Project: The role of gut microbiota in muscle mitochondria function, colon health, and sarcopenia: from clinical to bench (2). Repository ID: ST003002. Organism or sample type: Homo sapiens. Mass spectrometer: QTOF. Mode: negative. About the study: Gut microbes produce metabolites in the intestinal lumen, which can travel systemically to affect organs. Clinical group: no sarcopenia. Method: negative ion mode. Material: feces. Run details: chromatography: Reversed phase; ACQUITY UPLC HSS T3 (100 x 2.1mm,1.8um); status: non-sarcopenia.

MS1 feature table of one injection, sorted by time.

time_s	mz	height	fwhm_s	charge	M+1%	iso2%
178	198.907	5.5e2	39	-	-	-
178	181.839	4.5e2	38	-	-	-
178	254.949	4.0e2	23	-	-	-
178	227.904	3.2e2	7	-	-	-
178	119.018	3.1e2	3	-	-	-
179	201.113	3.4e2	4	-	-	-
179	171.066	3.4e2	2	-	-	-
179	186.856	4.6e2	7	-	-	-
179	261.088	3.6e2	3	-	-	-
179	393.893	3.1e2	13	-	-	-
181	639.154	5.1e2	2	-	-	-
181	97.960	3.7e2	10	-	-	-
181	119.037	3.2e2	4	-	-	-
181	243.898	7.6e2	33	-	-	-
181	93.035	4.9e2	7	-	-	-
182	241.041	1.1e3	3	-	-	-
182	367.171	5.7e2	2	-	-	-
182	344.046	4.3e2	3	-	-	-
182	347.020	3.6e2	2	-	-	-
182	217.864	3.6e2	5	-	-	-
182	379.017	3.1e2	2	-	-	-
182	186.882	2.8e2	4	-	-	-
182	281.248	2.6e2	4	-	-	-
182	268.059	1.3e3	3	-	-	-
182	303.032	1.1e3	3	-	-	-
182	265.082	9.9e2	4	-	-	-
182	389.153	7.0e2	2	-	-	-
182	347.918	5.8e2	3	-	-	-
182	137.025	5.7e2	5	-	-	-
182	203.093	5.5e2	2	-	-	-
182	327.954	5.3e2	2	-	-	-
182	82.071	5.1e2	3	-	-	-
182	243.038	4.5e2	3	-	-	-
182	160.040	4.0e2	2	-	-	-
182	157.863	3.7e2	7	-	-	-
182	320.002	3.3e2	3	-	-	-
183	341.071	4.2e2	2	-	-	-
183	344.182	4.2e2	2	-	-	-
184	181.050	1.1e3	3	-	-	-
184	222.830	7.5e2	166	-	-	-
184	363.119	6.9e2	2	-	-	-
184	135.046	9.8e2	3	-	-	-
185	243.124	4.7e2	8	-	-	-
185	245.034	4.4e2	2	-	-	-
185	955.968	3.3e2	26	-	-	-
185	633.201	3.1e2	2	-	-	-
185	289.071	7.1e2	3	-	-	-
186	270.988	4.0e2	2	-	-	-
186	189.858	3.9e2	47	-	-	-
187	121.030	8.4e2	5	-	-	-
187	233.043	5.8e2	2	-	-	-
187	236.018	4.5e2	2	-	-	-
187	106.043	3.9e2	2	-	-	-
187	166.866	3.8e2	9	-	-	-
187	315.876	7.1e2	3	-	-	-
188	236.093	3.7e2	2	-	-	-
189	339.072	6.3e2	2	-	-	-
189	111.082	4.6e2	2	-	-	-
189	475.086	3.5e2	6	-	-	-
189	220.007	6.4e2	4	-	-	-
189	215.093	2.8e2	2	-	-	-
190	91.056	4.8e2	3	-	-	-
190	232.975	2.9e2	6	-	-	-
190	242.102	5.7e2	2	-	-	-
190	267.008	4.8e2	4	-	-	-
190	185.875	3.3e2	4	-	-	-
190	281.248	3.2e2	7	-	-	-
191	283.082	6.1e2	2	-	-	-
191	345.155	5.5e2	3	-	-	-
191	166.866	3.4e2	14	-	-	-
192	220.061	5.6e2	6	-	-	-
192	350.161	5.2e2	3	-	-	-
192	194.956	4.0e2	5	-	-	-
192	186.856	2.7e2	4	-	-	-
193	113.989	3.2e2	8	-	-	-
193	179.035	2.8e2	6	-	-	-
193	363.942	3.2e2	11	-	-	-
194	197.118	1.2e3	3	-	-	-
194	242.108	6.2e2	4	-	-	-
194	623.161	5.2e2	3	-	-	-
194	231.069	1.1e3	3	-	-	-
194	245.013	7.5e2	4	-	-	-
194	254.949	4.2e2	35	-	-	-
194	281.042	3.8e2	2	-	-	-
195	412.032	1.1e3	3	-	-	-
195	450.006	8.8e2	2	-	-	-
195	370.147	8.4e2	2	-	-	-
195	405.119	7.6e2	2	-	-	-
195	343.129	7.2e2	2	-	-	-
195	367.173	5.6e2	2	-	-	-
195	333.134	1.3e3	3	-	-	-
195	198.808	2.7e2	4	-	-	-
196	327.051	5.4e2	4	-	-	-
197	184.885	5.4e2	24	-	-	-
197	215.092	6.8e2	7	-	-	-
197	384.934	4.5e2	46	-	-	-
198	195.066	4.8e2	2	-	-	-
198	185.874	3.0e2	3	-	-	-
198	217.858	2.8e2	3	-	-	-
198	217.108	8.5e2	4	-	-	-
198	146.938	2.7e2	7	-	-	-
199	143.071	1.4e3	43	-	-	-
199	220.847	4.5e2	34	-	-	-
199	197.045	1.4e3	3	-	-	-
199	245.895	4.0e2	26	-	-	-
200	369.904	4.4e2	2	-	-	-
200	201.025	3.0e2	2	-	-	-
200	108.046	1.3e3	3	-	-	-
200	186.883	3.6e2	5	-	-	-
201	159.066	1.1e3	3	-	-	-
201	150.056	9.3e2	2	-	-	-
201	307.085	8.5e2	3	-	-	-
201	180.067	5.8e2	2	-	-	-
201	137.025	4.9e2	4	-	-	-
201	127.871	1.3e3	8	-	-	-
201	255.936	1.0e3	3	-	-	-
201	257.932	6.2e2	3	-	-	-
201	258.054	5.4e2	3	-	-	-
201	382.919	5.0e2	3	-	-	-
201	213.075	3.4e2	2	-	-	-
201	217.851	3.3e2	4	-	-	-
202	157.863	4.6e2	12	-	-	-
202	97.961	3.7e2	8	-	-	-
202	267.062	3.6e2	2	-	-	-
202	345.108	5.6e2	2	-	-	-
203	257.130	7.3e2	2	-	-	-
203	129.056	5.0e2	10	-	-	-
203	181.839	3.8e2	16	-	-	-
203	221.046	5.1e2	2	-	-	-
203	185.875	3.8e2	16	-	-	-
204	115.040	5.8e2	4	-	-	-
204	203.129	3.9e2	2	-	-	-
204	299.149	7.0e2	3	-	-	-
204	189.077	5.3e2	3	-	-	-
205	223.846	7.7e2	31	-	-	-
205	195.933	7.4e2	36	-	-	-
206	514.892	3.0e2	9	-	-	-
207	267.086	4.2e2	2	-	-	-
208	215.093	8.5e2	3	-	-	-
208	173.081	4.1e2	14	-	-	-
208	1036.992	3.3e2	15	-	-	-
208	983.988	3.1e2	2	-	-	-
209	247.118	3.3e2	2	-	-	-
209	333.134	6.8e2	3	-	-	-
209	145.862	3.4e2	12	-	-	-
210	127.077	7.3e2	6	-	-	-
210	252.033	4.1e2	2	-	-	-
210	217.863	2.6e2	4	-	-	-
211	232.059	1.3e3	8	2	37	-
211	832.914	5.8e2	2	2	77	-
211	269.081	3.5e2	3	-	-	-
211	131.039	6.1e2	3	-	-	-
211	309.999	3.4e2	2	-	-	-
212	144.045	1.2e3	3	-	-	-
212	195.103	5.5e2	2	-	-	-
212	183.066	4.8e2	2	-	-	-
212	301.108	4.2e2	6	-	-	-
212	113.989	2.8e2	7	-	-	-
213	347.113	1.2e3	3	-	-	-
213	225.113	1.2e3	3	-	-	-
213	315.088	4.6e2	2	-	-	-
213	345.096	3.8e2	2	-	-	-
213	256.821	3.6e2	6	-	-	-
213	285.099	7.5e2	2	-	-	-
213	287.925	5.7e2	18	-	-	-
214	115.077	6.7e2	2	-	-	-
214	321.146	4.6e2	3	-	-	-
214	89.007	3.5e2	13	-	-	-
214	215.093	3.3e2	5	-	-	-
214	186.882	3.1e2	3	-	-	-
214	198.808	3.0e2	7	-	-	-
215	285.171	1.1e3	3	-	-	-
215	321.905	4.6e2	16	-	-	-
215	92.929	2.7e2	6	-	-	-
216	285.928	8.0e2	19	-	-	-
216	359.124	3.7e2	2	-	-	-
216	393.893	3.8e2	46	-	-	-
217	316.118	4.5e2	3	-	-	-
217	217.851	4.2e2	10	-	-	-
217	97.961	3.8e2	9	-	-	-
217	361.140	4.6e2	2	-	-	-
217	166.866	4.1e2	29	-	-	-
217	194.956	4.0e2	19	-	-	-
218	141.017	8.4e2	81	-	-	-
218	844.384	5.7e2	3	-	-	-
218	146.091	3.9e2	15	-	-	-
218	269.952	7.9e2	22	-	-	-
218	983.990	2.7e2	8	-	-	-
219	229.144	6.1e2	2	-	-	-
219	217.108	5.8e2	4	-	-	-
219	107.051	4.2e2	2	-	-	-
219	153.019	9.2e2	3	-	-	-
219	207.066	6.8e2	3	-	-	-
219	319.082	4.5e2	3	-	-	-
220	598.354	7.4e2	2	-	-	-
220	307.930	5.5e2	3	-	-	-
220	309.927	4.7e2	2	-	-	-
220	329.102	4.3e2	2	-	-	-
220	299.001	3.6e2	4	-	-	-
220	210.041	1.3e3	3	-	-	-
220	329.890	1.2e3	3	-	-	-
220	333.134	1.1e3	3	-	-	-
220	250.033	8.0e2	2	-	-	-
220	223.014	6.8e2	2	-	-	-
220	385.908	6.5e2	3	-	-	-
220	285.005	6.0e2	3	-	-	-
220	331.118	5.2e2	2	-	-	-
220	387.904	5.0e2	3	-	-	-
220	323.901	4.8e2	20	-	-	-
220	323.044	4.5e2	3	-	-	-
220	384.140	4.3e2	2	-	-	-
221	247.155	9.4e2	2	-	-	-
221	247.058	8.1e2	3	-	-	-
221	357.122	7.1e2	3	-	-	-
221	259.145	5.8e2	2	-	-	-
221	349.941	5.5e2	3	-	-	-
221	394.113	3.6e2	2	-	-	-
221	99.926	3.5e2	10	-	-	-
221	419.112	2.9e2	2	-	-	-
221	594.144	4.7e2	2	-	-	-
221	511.162	3.2e2	3	-	-	-
221	135.046	2.9e2	3	-	-	-
222	201.113	1.0e3	6	-	-	-
222	181.086	8.5e2	3	-	-	-
222	195.769	5.2e2	2	-	-	-
222	579.148	3.8e2	3	-	-	-
222	365.971	3.3e2	2	-	-	-
223	271.948	5.1e2	23	-	-	-
224	184.879	3.3e2	2	-	-	-
224	252.032	7.7e2	2	-	-	-
224	99.082	7.0e2	38	-	-	-
225	358.103	1.1e3	3	-	-	-
225	194.956	3.6e2	11	-	-	-
225	363.940	2.7e2	3	-	-	-
225	468.244	4.6e2	2	-	-	-
225	111.082	4.2e2	3	-	-	-
225	281.248	3.9e2	17	-	-	-
226	309.134	4.1e2	2	-	-	-
226	217.854	3.1e2	3	-	-	-
227	268.953	3.5e2	6	-	-	-
227	244.065	3.9e2	4	-	-	-
228	410.144	6.9e2	2	-	-	-
228	147.046	6.2e2	3	-	-	-
228	416.219	4.4e2	3	-	-	-
228	203.886	4.2e2	12	-	-	-
228	289.921	3.7e2	2	-	-	-
228	157.863	3.3e2	6	-	-	-
228	317.101	5.4e2	2	-	-	-
228	119.037	5.4e2	36	-	-	-
228	181.938	3.3e2	5	-	-	-
228	113.989	3.3e2	4	-	-	-
229	175.043	9.9e2	3	-	-	-
229	463.087	7.2e2	3	-	-	-
229	119.947	5.3e2	49	-	-	-
229	347.113	3.2e2	7	-	-	-
229	227.129	7.6e2	5	-	-	-
229	289.094	7.6e2	4	-	-	-
229	461.072	2.9e2	2	-	-	-
230	314.067	1.0e3	4	-	-	-
230	163.040	8.6e2	3	-	-	-
230	316.082	7.8e2	3	-	-	-
230	178.015	5.2e2	3	-	-	-
231	157.087	1.1e3	23	-	-	-
231	225.112	8.2e2	4	-	-	-
231	296.083	7.0e2	6	-	-	-
231	125.097	4.6e2	3	-	-	-
232	259.024	5.2e2	6	-	-	-
232	153.019	5.1e2	2	-	-	-
232	201.025	3.2e2	6	-	-	-
232	97.960	3.0e2	3	-	-	-
232	195.066	5.5e2	3	-	-	-
232	203.129	4.7e2	4	-	-	-
232	184.883	3.9e2	8	-	-	-
232	99.926	3.8e2	25	-	-	-
232	173.013	3.2e2	7	-	-	-
233	199.098	6.1e2	50	-	-	-
233	222.022	4.5e2	2	-	-	-
233	209.949	1.2e3	34	-	-	-
233	222.952	9.4e2	15	-	-	-
233	248.092	7.0e2	3	-	-	-
233	245.895	3.8e2	13	-	-	-
233	217.850	3.6e2	7	-	-	-
233	258.819	3.0e2	9	-	-	-
234	233.092	1.4e3	3	-	-	-
234	217.108	1.3e3	3	-	-	-
235	345.133	5.3e2	4	-	-	-
235	113.989	3.3e2	9	-	-	-
235	167.035	6.8e2	4	-	-	-
235	254.949	5.1e2	17	-	-	-
235	303.050	4.7e2	4	-	-	-
235	313.016	3.5e2	2	-	-	-
236	247.058	1.1e3	5	-	-	-
236	263.024	6.4e2	4	-	-	-
236	238.980	4.9e2	4	-	-	-
236	535.127	1.4e3	2	-	-	-
236	265.998	1.2e3	4	-	-	-
236	290.928	9.1e2	4	-	-	-
236	467.032	8.1e2	3	-	-	-
236	474.024	8.0e2	2	-	-	-
236	386.045	7.8e2	2	-	-	-
236	352.916	6.9e2	4	-	-	-
236	92.027	6.7e2	3	-	-	-
236	499.198	6.0e2	2	-	-	-
236	158.847	5.7e2	93	-	-	-
236	459.978	4.4e2	3	-	-	-
236	255.958	3.0e2	2	-	-	-
237	135.046	1.4e3	3	-	-	-
237	432.060	1.4e3	3	-	-	-
237	201.802	1.2e3	117	-	-	-
237	328.993	1.2e3	3	-	-	-
237	369.067	9.5e2	3	-	-	-
237	307.118	9.3e2	4	-	-	-
237	225.011	8.4e2	4	-	-	-
237	301.975	7.3e2	4	-	-	-
237	323.901	7.0e2	4	-	-	-
237	257.066	6.6e2	2	-	-	-
237	370.882	5.9e2	4	-	-	-
237	193.816	5.7e2	81	-	-	-
237	586.068	5.5e2	3	-	-	-
237	93.035	5.0e2	3	-	-	-
237	292.924	4.0e2	3	-	-	-
237	91.056	4.0e2	2	-	-	-
237	513.174	3.6e2	3	-	-	-
237	483.001	2.9e2	3	-	-	-
237	370.113	2.7e2	4	-	-	-
237	333.098	7.8e2	3	-	-	-
237	405.042	6.6e2	3	-	-	-
237	239.129	5.4e2	2	-	-	-
237	187.007	5.2e2	3	-	-	-
237	398.023	5.2e2	5	-	-	-
237	429.086	5.1e2	3	-	-	-
237	372.879	4.6e2	4	-	-	-
237	387.905	4.4e2	4	-	-	-
237	148.040	3.7e2	3	-	-	-
237	300.973	3.6e2	3	-	-	-
237	983.990	3.2e2	22	-	-	-
238	125.097	1.0e3	3	-	-	-
238	215.129	6.8e2	18	-	-	-
238	385.908	6.5e2	4	-	-	-
238	187.097	4.8e2	6	-	-	-
238	323.044	4.7e2	3	-	-	-
238	181.051	3.3e2	2	-	-	-
238	322.133	5.8e2	2	-	-	-
238	351.938	5.3e2	5	-	-	-
238	415.201	5.3e2	4	-	-	-
238	209.082	5.1e2	4	-	-	-
238	283.155	5.1e2	2	-	-	-
239	349.941	7.0e2	6	-	-	-
239	981.016	4.2e2	107	-	-	-
239	187.861	2.6e2	4	-	-	-
240	439.133	1.1e3	7	-	-	-
240	317.113	6.8e2	3	-	-	-
240	214.030	6.5e2	4	-	-	-
240	203.129	5.4e2	4	-	-	-
240	238.074	1.0e3	3	-	-	-
240	241.048	9.6e2	3	-	-	-
240	236.092	8.8e2	3	-	-	-
240	276.020	7.5e2	3	-	-	-
240	314.061	7.2e2	3	-	-	-
240	376.139	5.5e2	5	-	-	-
240	298.946	5.2e2	3	-	-	-
240	220.846	4.9e2	23	-	-	-
240	317.034	4.3e2	2	-	-	-
241	320.906	6.1e2	3	-	-	-
241	410.145	5.5e2	4	-	-	-
241	305.150	5.5e2	5	-	-	-
241	103.920	4.7e2	45	-	-	-
241	111.076	4.6e2	3	-	-	-
241	376.923	3.1e2	2	-	-	-
241	256.822	2.8e2	2	-	-	-
241	546.186	1.2e3	3	1	43	-
241	193.050	8.4e2	6	-	-	-
241	300.123	7.9e2	3	-	-	-
241	137.024	4.6e2	9	-	-	-
241	217.852	3.6e2	2	-	-	-
241	514.890	3.2e2	9	-	-	-
241	258.819	3.2e2	5	-	-	-
242	408.129	6.9e2	5	-	-	-
242	273.170	6.8e2	3	-	-	-
242	345.133	6.1e2	4	-	-	-
242	363.117	4.1e2	2	-	-	-
242	184.883	3.3e2	5	-	-	-
242	395.142	5.6e2	3	-	-	-
242	332.150	5.5e2	3	-	-	-
242	93.035	4.8e2	3	-	-	-
242	368.127	4.7e2	2	-	-	-
242	243.898	4.5e2	5	-	-	-
243	243.160	1.2e3	3	-	-	-
243	412.116	5.8e2	7	-	-	-
243	406.113	1.2e3	4	-	-	-
243	289.093	5.8e2	7	-	-	-
243	99.082	4.0e2	2	-	-	-
243	296.082	3.5e2	7	-	-	-
243	381.106	2.9e2	4	-	-	-
244	265.046	1.3e3	4	-	-	-
244	343.118	6.5e2	3	-	-	-
244	146.026	5.1e2	2	-	-	-
244	379.094	5.0e2	4	-	-	-
244	421.103	1.4e3	3	1	28	-
244	363.098	1.2e3	3	-	-	-
